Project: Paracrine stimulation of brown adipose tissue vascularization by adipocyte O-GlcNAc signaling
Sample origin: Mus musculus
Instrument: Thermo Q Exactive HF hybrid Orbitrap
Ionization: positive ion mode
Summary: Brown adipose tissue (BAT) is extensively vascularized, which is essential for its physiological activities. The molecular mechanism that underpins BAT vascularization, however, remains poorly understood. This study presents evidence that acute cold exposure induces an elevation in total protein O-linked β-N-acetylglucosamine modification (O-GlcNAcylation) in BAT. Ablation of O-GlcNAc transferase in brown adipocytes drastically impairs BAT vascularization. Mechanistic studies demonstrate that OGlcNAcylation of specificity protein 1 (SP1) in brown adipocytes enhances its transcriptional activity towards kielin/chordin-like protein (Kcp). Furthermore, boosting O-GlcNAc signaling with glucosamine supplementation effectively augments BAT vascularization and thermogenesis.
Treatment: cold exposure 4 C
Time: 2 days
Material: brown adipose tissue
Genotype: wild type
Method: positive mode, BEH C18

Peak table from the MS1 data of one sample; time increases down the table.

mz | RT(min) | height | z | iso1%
118.0863 | 7.80 | 2.3e6 | - | -
287.1616 | 7.80 | 1.6e6 | 1 | 13
172.1697 | 7.80 | 9.9e5 | 1 | 9
149.0598 | 7.80 | 7.2e5 | - | -
337.1044 | 7.80 | 5.6e5 | - | -
302.2146 | 7.80 | 3.6e5 | - | -
280.1880 | 7.80 | 3.6e5 | - | -
141.9587 | 7.81 | 5.0e6 | - | -
134.9965 | 7.81 | 9.2e5 | - | -
184.1698 | 7.81 | 6.3e5 | - | -
115.0367 | 7.81 | 4.2e5 | - | -
231.1591 | 7.82 | 7.7e5 | 1 | 15
253.1409 | 7.82 | 6.9e5 | - | -
253.1798 | 7.82 | 3.5e5 | - | -
140.0683 | 7.83 | 4.2e5 | - | -
286.3102 | 7.83 | 3.4e5 | - | -
221.1172 | 7.84 | 3.6e5 | - | -
239.1616 | 7.85 | 9.3e5 | 1 | 11
73.0649 | 7.86 | 4.8e6 | - | -
129.0910 | 7.86 | 3.6e6 | 1 | 8
113.0961 | 7.86 | 2.0e6 | 1 | 8
125.9863 | 7.86 | 1.3e6 | - | -
167.1043 | 7.86 | 8.9e5 | - | -
225.1460 | 7.86 | 8.1e5 | - | -
119.0850 | 7.86 | 7.5e5 | - | -
111.0805 | 7.86 | 7.2e5 | - | -
273.1092 | 7.86 | 7.0e5 | - | -
97.0648 | 7.86 | 5.8e5 | - | -
95.0855 | 7.86 | 5.1e5 | - | -
116.9860 | 7.87 | 5.0e6 | - | -
251.1276 | 7.87 | 9.2e5 | - | -
177.0546 | 7.87 | 4.4e5 | - | -
91.0390 | 7.88 | 1.8e6 | - | -
236.0882 | 7.89 | 4.6e6 | 2 | 28
119.0856 | 7.89 | 4.4e6 | 1 | 10
846.4412 | 7.89 | 3.6e6 | 1 | 49
851.3967 | 7.89 | 2.9e6 | 1 | 52
281.1382 | 7.89 | 2.6e6 | 1 | 18
135.0805 | 7.89 | 2.4e6 | 1 | 11
453.1673 | 7.89 | 2.1e6 | 1 | 24
227.0829 | 7.89 | 1.5e6 | 2 | 24
434.1848 | 7.89 | 1.5e6 | 2 | 59
245.0934 | 7.89 | 1.3e6 | 2 | 28
236.0693 | 7.89 | 9.9e5 | 2 | 31
235.0691 | 7.89 | 8.5e5 | 2 | 27
265.1089 | 7.89 | 8.2e5 | 2 | 34
515.1365 | 7.89 | 7.0e5 | 1 | 29
243.0959 | 7.89 | 6.4e5 | - | -
490.2802 | 7.89 | 5.8e5 | 1 | 31
442.1709 | 7.89 | 5.7e5 | - | -
531.2747 | 7.89 | 5.7e5 | - | -
499.1642 | 7.89 | 5.5e5 | 1 | 27
91.0543 | 7.89 | 5.5e5 | - | -
443.1711 | 7.89 | 5.5e5 | 2 | 54
397.2007 | 7.89 | 5.1e5 | 1 | 25
237.0671 | 7.89 | 5.1e5 | - | -
103.8012 | 7.89 | 5.1e5 | - | -
500.1496 | 7.89 | 5.0e5 | 1 | 30
295.1174 | 7.89 | 4.6e5 | - | -
107.0856 | 7.89 | 4.4e5 | - | -
245.0745 | 7.89 | 4.4e5 | - | -
247.5961 | 7.89 | 4.1e5 | - | -
219.0942 | 7.89 | 4.0e5 | - | -
103.8024 | 7.89 | 3.7e5 | - | -
299.1487 | 7.89 | 3.5e5 | - | -
252.1012 | 7.89 | 3.4e5 | - | -
867.3710 | 7.89 | 3.4e5 | 1 | 55
194.1518 | 7.90 | 2.5e6 | 1 | 10
184.1698 | 7.90 | 1.8e6 | 1 | 11
234.5706 | 7.90 | 5.7e5 | 2 | 22
504.2959 | 7.90 | 5.4e5 | 1 | 39
272.2220 | 7.90 | 4.2e5 | - | -
220.1697 | 7.90 | 3.8e5 | - | -
225.1487 | 7.91 | 2.5e6 | 1 | 14
155.0704 | 7.91 | 8.9e5 | - | -
247.1305 | 7.91 | 7.1e5 | - | -
233.1538 | 7.91 | 4.8e5 | - | -
229.1410 | 7.92 | 4.0e6 | - | -
143.9591 | 7.92 | 2.6e6 | - | -
185.1538 | 7.93 | 4.1e5 | - | -
219.1744 | 7.94 | 1.3e6 | 1 | 16
199.1695 | 7.94 | 5.6e5 | - | -
181.1589 | 7.94 | 3.9e5 | - | -
140.9618 | 7.95 | 2.3e6 | - | -
293.1746 | 7.95 | 1.3e6 | 1 | 19
315.1564 | 7.95 | 5.2e5 | - | -
330.2636 | 7.95 | 3.6e5 | - | -
143.9591 | 7.96 | 2.6e6 | - | -
333.2633 | 7.96 | 1.2e6 | 1 | 19
355.2452 | 7.96 | 9.4e5 | 1 | 21
297.2421 | 7.96 | 5.2e5 | - | -
279.2317 | 7.96 | 4.7e5 | - | -
256.2271 | 7.98 | 1.0e6 | 1 | 14
296.2194 | 7.99 | 4.6e6 | 1 | 15
197.1538 | 7.99 | 6.2e5 | - | -
242.2115 | 7.99 | 5.7e5 | 1 | 18
325.2007 | 7.99 | 4.9e5 | - | -
211.1694 | 7.99 | 4.3e5 | - | -
319.2952 | 7.99 | 4.0e5 | - | -
193.1589 | 7.99 | 3.7e5 | - | -
